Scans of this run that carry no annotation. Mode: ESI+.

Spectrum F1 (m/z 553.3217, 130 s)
above 40% of base peak: m/z 244.1284; 211.1407
10-40%: m/z 147.0779; 183.1463; 245.1285
below 10%: m/z 227.1003; 197.1321; 310.2068; 343.1933; 130.0499; 229.1558; 440.2531

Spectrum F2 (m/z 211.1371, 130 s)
above 40% of base peak: m/z 197.0689; 196.0608; 179.0621
10-40%: m/z 168.0688; 183.0923; 169.0771
below 10%: m/z 183.1469; 149.1256; 154.0776; 198.0744; 182.0666; 193.0560; 155.1555; 70.0651; 77.0379; 167.0613; 86.0949; 171.0611; 118.0454; 155.0761; 176.9852; 138.1275; 145.1515; 156.1416; 178.0552

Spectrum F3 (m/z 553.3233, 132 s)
above 40% of base peak: m/z 244.1296
10-40%: m/z 211.1435; 147.0761; 245.1313
below 10%: m/z 183.1482; 227.1036

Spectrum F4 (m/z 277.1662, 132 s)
above 40% of base peak: m/z 211.1411; 70.0662; 183.1476; 169.1301; 86.0969; 244.1250; 147.0761
10-40%: m/z 84.0446; 72.0800; 165.1319; 130.0476; 212.1450; 264.2044; 126.0580; 194.1380; 98.0604; 181.1234; 115.0865; 184.1432; 166.1414; 240.0954; 243.1073
below 10%: m/z 153.0824; 242.1046; 101.0724; 116.0732; 223.0174; 109.0746

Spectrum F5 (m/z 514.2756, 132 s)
above 40% of base peak: m/z 415.2173; 284.1226; 169.1317; 197.1264; 155.0807
10-40%: m/z 243.1325; 397.2029; 416.2144; 285.1234; 318.1654; 187.0710; 302.1341; 261.1429; 70.0670; 215.1362; 229.1543; 156.0831
below 10%: m/z 183.1397; 254.1521; 300.1499; 369.2138; 159.0791; 383.1928; 355.1947; 256.1285; 244.1275; 142.0506; 398.2247

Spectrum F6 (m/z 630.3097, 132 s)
above 40% of base peak: m/z 244.1270
10-40%: m/z 227.0979; 369.1926; 245.1293; 147.0777; 130.0480
below 10%: m/z 240.1375; 120.0763; 129.0961; 387.1979; 273.1414; 359.2079; 183.1479; 243.1331; 391.2090; 276.1364; 229.1484; 374.1682; 325.1852; 313.1265; 451.2082; 292.2040; 332.1534; 354.1484

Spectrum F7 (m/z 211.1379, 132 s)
above 40% of base peak: m/z 197.0690; 168.0672
10-40%: m/z 196.0555; 183.0884; 198.0745; 138.1255; 179.0607; 182.0790; 156.0541
below 10%: m/z 137.0435; 154.0712; 115.0523; 200.0530; 117.0573; 146.0746; 180.0696; 136.0009; 152.0510; 209.0780; 169.0759; 167.1535; 170.0669

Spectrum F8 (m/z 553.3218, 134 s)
above 40% of base peak: m/z 244.1277
10-40%: m/z 211.1427; 183.1470; 147.0750; 245.1310
below 10%: m/z 310.2099; 227.1043; 212.1487; 229.1522; 169.1328

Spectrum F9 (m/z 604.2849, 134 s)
above 40% of base peak: m/z 261.1216; 326.1706; 233.1266; 227.1016; 169.1309; 489.2311; 360.1933; 197.1277
10-40%: m/z 136.0745; 441.2359; 116.0693; 245.1129; 244.1275; 461.2342; 490.2371; 262.1266; 327.1706; 361.1897; 342.1782; 201.1250
below 10%: m/z 442.2302; 390.1764; 209.0841; 234.1277; 170.1363; 344.1759; 298.1729; 198.1308

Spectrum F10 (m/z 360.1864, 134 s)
above 40% of base peak: m/z 229.1538
10-40%: m/z 263.1424; 217.1303
below 10%: m/z 201.1042; 247.1247; 120.0763; 230.1546; 70.0675; 181.0961; 166.0838; 104.0503; 153.0981; 194.1291; 197.0620; 248.9761; 169.0956; 183.1122

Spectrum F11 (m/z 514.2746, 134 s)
above 40% of base peak: m/z 415.2157; 155.0793; 284.1217; 197.1265; 243.1361
10-40%: m/z 229.1543; 127.0833; 169.1310; 416.2149; 244.1364; 417.2247; 355.2075; 401.1978; 183.1499; 188.0730; 285.1252; 286.1366; 171.1158; 223.1125; 217.0982; 256.1254; 302.1273; 126.0507; 193.0737; 318.1581; 159.0929; 254.1452; 270.1891

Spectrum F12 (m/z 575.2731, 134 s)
above 40% of base peak: m/z 217.1328; 331.1544; 428.2143; 245.1263; 226.1178; 218.1346
10-40%: m/z 429.2129; 314.1472; 359.2042; 244.1237; 198.1221; 110.0686; 342.1737; 120.0810; 213.1217; 211.1433; 229.1453; 230.1137; 313.1570; 332.1575; 447.2473; 315.1599; 530.2886; 102.0551; 234.1082; 260.0495; 555.8221; 104.0480

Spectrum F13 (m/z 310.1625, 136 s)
above 40% of base peak: m/z 217.1331; 244.1644; 70.0647
10-40%: m/z 147.1112; 120.0809; 130.0861; 104.0534; 84.0812; 226.1552; 245.1644; 300.1662; 129.1004; 71.0736
below 10%: m/z 227.1315; 85.0807; 148.1145; 203.9939; 124.0718; 201.1362; 158.0990; 232.1131; 155.0682; 246.1678; 255.1491; 112.8477; 302.2210; 209.1331; 237.1413

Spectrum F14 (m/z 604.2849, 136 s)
above 40% of base peak: m/z 261.1233; 326.1683; 489.2318; 227.1012; 136.0745; 197.1277
10-40%: m/z 233.1283; 169.1323; 360.1914; 245.1097; 441.2357; 229.1247; 262.1230; 490.2372; 461.2370; 423.2216; 116.0679
below 10%: m/z 234.1393; 361.1895; 201.1226; 342.1846; 228.1062; 244.1256; 137.0756; 442.2487; 217.1169; 390.1669; 291.1369

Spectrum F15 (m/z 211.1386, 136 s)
above 40% of base peak: m/z 197.0669; 168.0670
10-40%: m/z 154.0720; 196.0614; 179.0610; 138.1273; 183.1442
below 10%: m/z 169.0716; 181.0789; 130.0392; 155.1555; 156.0778; 138.0526; 167.0545; 98.0641; 180.0950; 184.0847; 198.0691; 111.0941; 155.0782; 70.0651; 182.0752; 114.0493; 152.0445

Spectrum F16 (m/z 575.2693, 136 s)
above 40% of base peak: m/z 428.2091; 217.1310; 245.1263; 331.1610
10-40%: m/z 226.1191; 323.1666; 198.1187; 216.0948; 429.2128; 70.0651; 175.0844; 365.1725
below 10%: m/z 98.0578; 305.1579; 341.1584; 211.1382; 332.1587; 246.1286; 120.0789; 314.1422; 86.0964; 234.1122; 435.0531; 115.0932; 194.1202; 304.1899; 338.1393; 510.2123

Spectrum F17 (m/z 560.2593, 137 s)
above 40% of base peak: m/z 245.1131
10-40%: m/z 169.0969; 141.1023; 246.1134; 217.1292
below 10%: m/z 298.1486; 316.1599; 120.0779; 392.1837; 227.1029

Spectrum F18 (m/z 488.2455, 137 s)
above 40% of base peak: m/z 341.1821; 244.1271; 217.1320; 245.1211
10-40%: m/z 120.0792; 147.0795; 211.1382; 218.1295; 261.1124; 271.1118; 212.0747; 369.1909; 387.1760
below 10%: m/z 116.0704; 214.1031; 77.0659; 227.0963; 360.2196; 425.2177; 337.9870; 246.1251; 360.6795; 265.0690; 241.1227; 292.1057; 148.0700; 167.1387; 229.0641

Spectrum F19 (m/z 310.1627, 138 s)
above 40% of base peak: m/z 244.1652; 70.0658
10-40%: m/z 147.1117; 217.1312; 226.1548; 120.0805; 104.0514; 130.0840; 84.0785; 300.1736
below 10%: m/z 209.1284; 210.1394; 245.1486; 219.1413; 181.0963; 213.0415; 92.9630; 211.1478; 251.1234; 285.1109; 85.0833; 121.0888; 262.1218; 154.0699; 178.8730; 207.1380; 232.1232

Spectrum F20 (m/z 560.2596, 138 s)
above 40% of base peak: m/z 245.1122
10-40%: m/z 141.1022; 169.0973; 316.1643; 246.1182
below 10%: m/z 120.0792; 217.1295; 360.1833; 218.1318

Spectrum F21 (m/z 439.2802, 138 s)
above 40% of base peak: m/z 229.1533; 183.1475; 211.1444; 326.2086
10-40%: m/z 213.1259; 324.2258; 98.0579; 116.0713; 126.0509; 86.0951; 230.1537; 244.7823; 314.6626; 385.6605; 166.1109; 280.1217; 69.0658; 114.0991; 155.0763; 197.1607; 296.2219
below 10%: m/z 147.1089; 218.1295; 360.6680; 394.9033; 244.1701; 253.1172; 277.8072

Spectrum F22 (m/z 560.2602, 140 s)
above 40% of base peak: m/z 245.1130
10-40%: m/z 169.0942; 141.1030; 246.1157; 70.0651
below 10%: m/z 120.0797; 247.1138; 392.1808; 217.1229

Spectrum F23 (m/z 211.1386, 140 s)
above 40% of base peak: m/z 197.0688
10-40%: m/z 179.0588; 154.0773; 70.0683; 183.0806; 196.0565; 168.0674; 183.1521; 138.1277; 155.0763; 109.0746
below 10%: m/z 121.0843; 191.1126; 71.0663; 114.0971; 137.0799; 167.0547; 153.0539; 98.0642; 156.0860; 198.0656; 110.0620; 150.1159; 169.0792; 209.1298; 86.0950; 195.1163

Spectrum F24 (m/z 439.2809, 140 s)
above 40% of base peak: m/z 229.1529; 183.1470; 211.1421; 326.2105
10-40%: m/z 70.0659; 212.1455; 116.0732
below 10%: m/z 86.0950; 260.0600; 244.1291; 112.0570; 346.1334; 205.0698; 214.1171; 219.0468; 380.2343; 71.0717; 120.0834; 184.1541; 197.1248; 295.1424; 207.1012; 281.1423; 72.0800; 96.0485; 169.0460; 308.1970; 402.2457

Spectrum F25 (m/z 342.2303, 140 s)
above 40% of base peak: m/z 229.1519
10-40%: m/z 230.1581; 183.1542; 70.0651
below 10%: m/z 193.0916; 211.1465; 245.0955; 86.0950; 299.1860; 171.0409; 225.0603; 198.1587; 281.1210; 176.0200; 147.0392; 314.6624; 318.0637; 221.0331; 116.0732; 181.1018; 174.0551; 172.0092; 213.0880; 231.1723; 238.1242; 120.0903; 300.1321; 182.0926

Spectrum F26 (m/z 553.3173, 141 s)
above 40% of base peak: m/z 230.1113; 244.1290; 229.1526; 212.1036
10-40%: m/z 211.1491; 343.1936; 169.1264; 325.1897; 326.2116; 183.1470; 245.1209; 246.1181; 309.1882; 86.0958; 197.1248; 440.2610; 147.0774; 231.0944; 200.1342; 267.1330; 195.0775; 251.0929; 227.1582
below 10%: m/z 329.1871; 214.1141; 155.0445; 196.1327; 184.1066

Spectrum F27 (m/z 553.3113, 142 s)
above 40% of base peak: m/z 229.1535; 230.1133; 211.1438
10-40%: m/z 212.1009; 244.1314; 440.2533; 325.1820; 245.1291; 326.1942; 231.1207; 183.1466; 309.1479; 184.1087
below 10%: m/z 147.0807; 169.1289; 267.1349; 441.2374; 213.0927; 125.0682; 70.0685; 284.1613; 369.0934; 295.1205; 408.1480; 541.6677; 86.0950; 126.0509; 155.0922

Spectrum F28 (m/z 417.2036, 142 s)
above 40% of base peak: m/z 155.0788
10-40%: m/z 127.0856; 120.0803; 274.1538; 70.0651; 244.1591; 128.0870; 217.1296
below 10%: m/z 211.1425; 126.0938; 132.0459; 159.0624; 216.1272; 399.1452; 229.1609; 263.1363; 156.0814; 158.0992; 206.0202; 183.1349; 245.1180; 306.1304; 98.0957; 325.1508; 166.0840; 208.0985; 279.0834; 167.0794

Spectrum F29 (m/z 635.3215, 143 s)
above 40% of base peak: m/z 314.1725; 217.1192
10-40%: m/z 126.0580; 341.1860; 86.0967; 296.1576; 211.1463; 244.1335; 218.1192; 245.1191; 352.1003; 358.1784; 203.0971; 229.1609; 277.0851; 195.0773
below 10%: m/z 167.1239; 314.0634; 315.1739; 316.1794; 457.1719; 298.1726; 199.1214; 270.1474; 381.1671; 504.1980; 307.1324; 424.2067

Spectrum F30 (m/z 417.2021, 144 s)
above 40% of base peak: m/z 155.0806; 127.0870
10-40%: m/z 217.1348; 120.0834; 110.0688; 128.0915
below 10%: m/z 116.0696; 245.1292; 273.1100; 269.1009; 394.1563; 326.2093; 84.0785; 211.1478; 233.0272; 101.0789; 221.2695; 290.9525; 182.1013; 236.0632; 319.0895; 191.0775; 70.0652; 161.0705; 171.0743; 274.1510; 275.1680; 296.1129

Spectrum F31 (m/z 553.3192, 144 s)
above 40% of base peak: m/z 229.1528; 212.1010
10-40%: m/z 211.1412; 325.1814; 267.1293; 440.2494; 230.1486
below 10%: m/z 309.1489; 244.1309; 184.1123; 423.2232; 183.1466; 326.1943; 195.0756; 343.1917; 213.1075; 239.1351; 307.1744; 167.0810; 185.1068

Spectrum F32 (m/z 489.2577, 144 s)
above 40% of base peak: m/z 233.1253; 183.1492; 261.1230; 211.1437
10-40%: m/z 279.1340; 136.0751; 263.1344; 234.1304
below 10%: m/z 245.1228; 70.0654; 376.1835; 184.1541; 374.2038; 86.0984; 147.0779; 262.1157; 341.1807; 280.1320; 98.0613

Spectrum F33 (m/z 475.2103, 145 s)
above 40% of base peak: m/z 229.1527
10-40%: m/z 171.0725; 230.1574; 219.0802; 159.0597
below 10%: m/z 183.1487; 420.2644; 175.0742; 198.1285; 213.0859; 299.1090; 319.0991; 187.0982; 268.1084; 153.0589; 162.0833; 414.2489; 227.0431; 282.1373; 154.0462; 303.0797; 360.1579; 115.0865; 226.1411; 266.1082; 317.1096; 473.2293; 194.1205

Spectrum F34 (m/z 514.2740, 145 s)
above 40% of base peak: m/z 229.1513
10-40%: m/z 159.0723; 230.1603; 183.1504; 294.1330; 414.2014; 284.1209; 169.1351
below 10%: m/z 443.9937; 201.1275; 152.0590; 243.1572; 189.0388; 70.0598; 245.1192; 256.1279; 302.0707; 366.2091; 231.1017; 244.1721; 86.0951; 136.0679; 160.0770; 259.1461; 491.1729; 288.0459; 415.2047; 512.3029

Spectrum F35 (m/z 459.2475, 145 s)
above 40% of base peak: m/z 263.1390; 360.1896
10-40%: m/z 229.1539; 169.1323; 197.1229
below 10%: m/z 362.1948; 162.0670; 264.1437; 70.0622; 195.1089; 217.1360; 271.1437; 191.1039; 242.1543; 306.1613; 170.1418; 367.1490; 102.0553; 350.1415; 189.1089; 227.1776; 245.1378; 361.2141; 115.0934; 226.1167; 348.1882; 312.1912; 153.0983

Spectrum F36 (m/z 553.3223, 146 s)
above 40% of base peak: m/z 229.1536
10-40%: m/z 212.1028; 325.1888; 440.2505; 309.1447; 211.1432; 183.1479
below 10%: m/z 230.1553; 326.1805; 167.0798; 343.1940; 239.1363; 184.1086; 267.1360; 195.0768; 70.0655; 307.1766; 264.1286; 308.1637; 86.0963

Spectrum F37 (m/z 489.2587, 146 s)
above 40% of base peak: m/z 211.1470; 233.1278; 261.1241
10-40%: m/z 183.1496; 279.1333; 116.0702; 263.1386; 245.1309; 136.0753; 262.1317; 376.1784; 229.1094; 244.1225; 374.2047; 264.1364
below 10%: m/z 184.1521; 217.1320; 267.1076; 234.1322; 243.0779; 166.0963; 280.1389; 333.1304; 147.0703; 343.1787; 173.1399; 284.1003; 345.6596

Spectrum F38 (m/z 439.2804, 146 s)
above 40% of base peak: m/z 229.1539; 326.2091; 211.1424; 183.1466
10-40%: m/z 70.0651; 212.1472; 98.0580; 116.0665; 195.1062; 184.1556; 126.0550; 86.0936; 230.1579; 327.2131
below 10%: m/z 324.2438; 84.0786; 196.1061

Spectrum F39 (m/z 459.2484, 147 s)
above 40% of base peak: m/z 263.1374; 360.1927; 169.1319
10-40%: m/z 361.1984; 197.1248; 264.1430; 229.1556
below 10%: m/z 98.0598; 170.1352; 70.0667; 265.1423; 362.2147; 195.1031; 227.1422; 363.1905; 415.2228; 235.1143; 69.0711; 207.0372; 304.0795; 315.1265; 342.1285

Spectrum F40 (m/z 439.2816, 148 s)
above 40% of base peak: m/z 229.1546; 326.2064
10-40%: m/z 183.1482; 211.1439; 327.2114
below 10%: m/z 98.0591; 70.0653; 230.1550; 212.1482; 116.0739

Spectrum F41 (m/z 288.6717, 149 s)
above 40% of base peak: m/z 110.0711; 223.1572; 178.1326
10-40%: m/z 70.0677; 251.1494; 206.1301; 116.0691; 95.0580; 224.1590
below 10%: m/z 171.0994; 160.0367; 111.0799; 274.1856; 222.1142; 96.0861; 139.0733; 234.1086; 218.0293; 194.0761; 135.0809; 275.0624; 94.0415; 170.0837; 268.2024; 270.0847; 231.8999; 245.1337; 139.9994

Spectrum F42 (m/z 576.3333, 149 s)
above 40% of base peak: m/z 223.1547; 211.1414; 251.1497
10-40%: m/z 183.1478; 326.2005; 252.1512; 224.1515; 110.0709; 178.1322; 184.1716; 229.0935; 313.1381; 206.1301; 212.1435; 527.2272; 111.0742; 262.1201; 386.1364; 197.1249; 409.1791; 261.1200; 324.2339; 343.2225; 269.0905; 405.2174; 418.1894
below 10%: m/z 336.1070; 138.0679

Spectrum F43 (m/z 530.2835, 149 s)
above 40% of base peak: m/z 229.1560
10-40%: m/z 155.0814; 286.1780
below 10%: m/z 183.1523; 287.1812; 302.1558; 376.2305; 221.7534; 230.1560; 382.1511; 167.0795; 284.1368; 223.0747; 474.2978; 127.0817; 298.1068; 197.1249; 408.1482; 72.0855; 120.0815; 235.1206; 242.1643; 319.1334; 362.6561; 478.1509; 256.1382; 304.1460; 304.2238

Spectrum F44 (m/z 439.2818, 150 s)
above 40% of base peak: m/z 229.1538; 326.2063; 211.1444; 183.1487
10-40%: m/z 86.0965; 327.2108
below 10%: m/z 98.0568; 70.0657; 230.1589; 184.1509; 116.0705; 212.1471

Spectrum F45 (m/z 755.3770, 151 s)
above 40% of base peak: m/z 212.1013; 229.1549; 440.2500
10-40%: m/z 230.1535; 316.1487; 441.2519; 527.2421; 213.1035; 184.1034
below 10%: m/z 343.1990; 195.0740; 413.2021; 482.2270; 309.1500; 167.0824; 442.2581; 203.0634; 300.1199; 317.1590; 264.1339; 397.1346; 270.1403; 354.1761; 288.1513; 423.2265; 125.0724

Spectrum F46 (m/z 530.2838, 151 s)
above 40% of base peak: m/z 229.1536
10-40%: m/z 155.0806; 286.1736; 217.1317; 245.1230; 383.2230; 127.0859
below 10%: m/z 302.1522; 120.0782; 230.1629; 83.0588; 393.2125; 195.0719; 256.0972; 384.2347; 231.1644; 333.6538; 346.1572; 365.1364; 228.1007; 240.0461; 332.6649; 451.2625; 156.0860; 251.1334; 418.1761; 70.0653; 101.1045

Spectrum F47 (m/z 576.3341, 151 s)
above 40% of base peak: m/z 223.1530; 251.1491; 211.1413
10-40%: m/z 183.1471; 110.0722; 229.1528; 326.2058; 116.0733; 178.1299; 224.1612
below 10%: m/z 291.1808; 434.3360; 179.1288; 356.1065; 490.2549; 184.1455; 225.0975; 392.2350; 86.0950; 157.0591; 203.1029; 465.7710; 98.0579; 315.1262; 324.2550; 437.1435; 440.2810; 95.0579

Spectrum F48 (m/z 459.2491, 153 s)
above 40% of base peak: m/z 263.1384; 360.1888
10-40%: m/z 169.1320; 197.1275; 70.0659; 361.1907
below 10%: m/z 264.1414; 98.0596; 195.1155; 167.1123; 170.1358; 217.1301; 222.1025; 71.0663; 348.1810

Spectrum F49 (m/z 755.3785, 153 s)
above 40% of base peak: m/z 229.1531; 212.1012; 440.2435
10-40%: m/z 441.2564; 343.1978; 184.1060; 167.0824; 316.1601
below 10%: m/z 213.1002; 230.1633; 86.0950; 377.2174; 553.3306; 203.0662; 309.1400; 239.1383; 423.2227; 211.1427; 472.2366; 527.2371; 344.2036; 424.2273; 325.1792; 415.1703; 355.1711; 326.1784; 399.1412; 414.1657

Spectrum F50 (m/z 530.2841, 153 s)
above 40% of base peak: m/z 229.1555
10-40%: m/z 155.0806; 127.0848; 120.0818; 274.1457
below 10%: m/z 383.2231; 286.1715; 70.0665; 284.1353; 371.2271; 217.1323; 302.1560; 230.1582; 183.1521; 341.1234; 268.1082; 221.1177; 245.1276; 270.1423; 287.1917; 130.0683; 187.0894; 252.1242; 173.0558; 401.2236; 195.1519; 264.1465

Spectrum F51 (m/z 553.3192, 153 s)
above 40% of base peak: m/z 229.1526; 326.2081
10-40%: m/z 212.1050; 327.2032; 244.1250; 86.0962; 200.1339; 440.2469; 213.0977; 183.1474; 201.1234; 553.3176; 527.2706; 308.1575; 328.1691; 325.1931; 253.0967; 310.1401
below 10%: m/z 230.1569; 307.1769; 402.0923; 448.4638; 245.1509; 298.1725; 281.1637; 377.2199; 368.1876; 390.1169

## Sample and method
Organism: Pseudomonas aeruginosa
MS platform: microTOF LC
Study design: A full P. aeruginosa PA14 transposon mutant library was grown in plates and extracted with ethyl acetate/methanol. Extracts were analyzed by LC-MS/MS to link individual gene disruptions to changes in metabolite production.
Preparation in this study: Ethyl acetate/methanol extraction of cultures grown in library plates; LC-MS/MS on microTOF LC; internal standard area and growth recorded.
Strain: PA14
Extract: ethyl acetate/methanol
Genotype: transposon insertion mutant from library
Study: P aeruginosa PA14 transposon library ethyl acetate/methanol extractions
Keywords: proteomics
Accession: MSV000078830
